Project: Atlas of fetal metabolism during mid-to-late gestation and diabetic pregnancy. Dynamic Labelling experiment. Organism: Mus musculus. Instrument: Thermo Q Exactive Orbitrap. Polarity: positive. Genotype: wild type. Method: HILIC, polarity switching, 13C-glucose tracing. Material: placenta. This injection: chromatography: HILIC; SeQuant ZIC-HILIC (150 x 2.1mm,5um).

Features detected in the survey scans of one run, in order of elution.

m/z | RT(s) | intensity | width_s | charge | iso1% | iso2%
388.2529 | 18 | 3.8e3 | 20 | - | - | -
72.0814 | 21 | 9.0e3 | 92 | - | - | -
190.0498 | 21 | 6.1e3 | 92 | - | - | -
392.2865 | 21 | 3.4e3 | 26 | - | - | -
438.3776 | 21 | 3.3e3 | 33 | - | - | -
143.0701 | 24 | 3.2e3 | 20 | - | - | -
172.1098 | 27 | 4.2e3 | 76 | - | - | -
460.0340 | 27 | 3.9e3 | 76 | - | - | -
155.0813 | 27 | 3.5e3 | 36 | - | - | -
153.0657 | 27 | 3.0e3 | 16 | - | - | -
79.0194 | 31 | 7.3e3 | 76 | - | - | -
296.0509 | 31 | 4.3e3 | 46 | - | - | -
138.0912 | 31 | 4.1e3 | 69 | - | - | -
141.1385 | 31 | 3.4e3 | 52 | - | - | -
88.0761 | 34 | 8.8e4 | 69 | - | - | -
112.0761 | 34 | 1.0e4 | 26 | - | - | -
421.1988 | 34 | 3.7e3 | 59 | - | - | -
212.0619 | 34 | 3.6e3 | 72 | - | - | -
88.0398 | 37 | 4.7e3 | 23 | - | - | -
213.1842 | 37 | 3.2e3 | 66 | - | - | -
165.1021 | 41 | 4.0e3 | 56 | - | - | -
236.0807 | 41 | 3.6e3 | 53 | - | - | -
218.1018 | 41 | 3.0e3 | 29 | - | - | -
119.0684 | 41 | 2.9e3 | 26 | - | - | -
222.0753 | 41 | 2.9e3 | 33 | - | - | -
171.1019 | 44 | 4.5e3 | 30 | - | - | -
235.0747 | 44 | 2.9e3 | 33 | - | - | -
238.1542 | 44 | 2.5e3 | 20 | - | - | -
405.1988 | 47 | 2.1e4 | 89 | - | - | -
382.1996 | 47 | 4.3e3 | 69 | - | - | -
258.1527 | 47 | 3.7e3 | 36 | - | - | -
266.9140 | 50 | 4.4e3 | 63 | - | - | -
303.9023 | 50 | 3.2e3 | 13 | - | - | -
505.2200 | 50 | 3.2e3 | 20 | - | - | -
90.0918 | 54 | 6.0e4 | 23 | - | - | -
212.1084 | 54 | 1.2e4 | 59 | - | - | -
229.1069 | 54 | 4.0e3 | 16 | - | - | -
137.0248 | 54 | 3.8e3 | 43 | - | - | -
228.0061 | 54 | 3.8e3 | 52 | - | - | -
371.3147 | 54 | 3.7e3 | 20 | - | - | -
120.0556 | 54 | 3.7e3 | 59 | - | - | -
209.1538 | 54 | 3.6e3 | 46 | - | - | -
211.1077 | 54 | 2.9e3 | 16 | - | - | -
223.1688 | 54 | 2.8e3 | 33 | - | - | -
95.0608 | 57 | 8.2e4 | 49 | - | - | -
370.2327 | 57 | 8.0e3 | 86 | - | - | -
518.8997 | 57 | 4.6e3 | 49 | - | - | -
426.8832 | 57 | 3.6e3 | 36 | - | - | -
394.1877 | 57 | 3.5e3 | 33 | - | - | -
259.1686 | 57 | 2.7e3 | 17 | - | - | -
112.0761 | 60 | 1.2e4 | 26 | - | - | -
227.1022 | 60 | 4.4e3 | 49 | - | - | -
96.0809 | 60 | 4.3e3 | 53 | - | - | -
252.0245 | 60 | 4.3e3 | 49 | - | - | -
224.0914 | 60 | 4.1e3 | 63 | - | - | -
144.1381 | 60 | 3.9e3 | 72 | - | - | -
278.9023 | 60 | 3.5e3 | 36 | - | - | -
152.0705 | 60 | 3.4e3 | 39 | - | - | -
150.0912 | 60 | 3.3e3 | 33 | - | - | -
272.2580 | 60 | 3.0e3 | 33 | - | - | -
134.0712 | 60 | 2.9e3 | 46 | - | - | -
95.0859 | 64 | 1.1e5 | 43 | - | - | -
212.1055 | 64 | 3.3e4 | 66 | - | - | -
72.0450 | 64 | 3.9e3 | 36 | - | - | -
232.0401 | 64 | 3.6e3 | 40 | - | - | -
289.1389 | 64 | 3.4e3 | 43 | - | - | -
271.2259 | 64 | 3.2e3 | 59 | - | - | -
112.2073 | 64 | 3.0e3 | 62 | - | - | -
447.1592 | 64 | 2.9e3 | 26 | - | - | -
88.0220 | 64 | 2.9e3 | 43 | - | - | -
261.1206 | 67 | 1.7e4 | 89 | - | - | -
143.1541 | 67 | 1.4e4 | 40 | - | - | -
486.2796 | 67 | 4.3e3 | 69 | - | - | -
158.0963 | 67 | 4.0e3 | 59 | - | - | -
165.9907 | 67 | 3.7e3 | 30 | - | - | -
187.2246 | 67 | 3.0e3 | 36 | - | - | -
225.1843 | 67 | 2.9e3 | 26 | - | - | -
220.1817 | 70 | 3.9e3 | 33 | - | - | -
187.0964 | 70 | 3.6e3 | 59 | - | - | -
211.0962 | 70 | 3.4e3 | 23 | - | - | -
81.0175 | 73 | 5.1e4 | 62 | - | - | -
308.1960 | 73 | 3.9e3 | 79 | - | - | -
148.0966 | 73 | 2.9e3 | 23 | - | - | -
168.1493 | 73 | 2.8e3 | 20 | - | - | -
112.1084 | 77 | 4.4e4 | 63 | - | - | -
244.1903 | 77 | 3.5e3 | 26 | - | - | -
235.0748 | 77 | 3.0e3 | 23 | - | - | -
500.8888 | 77 | 3.0e3 | 23 | - | - | -
176.1067 | 77 | 2.7e3 | 30 | - | - | -
104.0709 | 80 | 1.7e5 | 46 | - | - | -
95.0608 | 80 | 8.1e4 | 13 | - | - | -
294.0320 | 80 | 5.6e3 | 26 | - | - | -
141.1020 | 80 | 4.1e3 | 46 | - | - | -
169.1334 | 80 | 3.8e3 | 46 | - | - | -
283.1734 | 80 | 3.0e3 | 26 | - | - | -
238.1543 | 80 | 2.9e3 | 23 | - | - | -
130.1590 | 83 | 7.0e4 | 29 | - | - | -
112.1091 | 83 | 3.3e4 | 26 | - | - | -
292.0349 | 83 | 1.6e4 | 30 | - | - | -
79.0240 | 83 | 6.8e3 | 49 | - | - | -
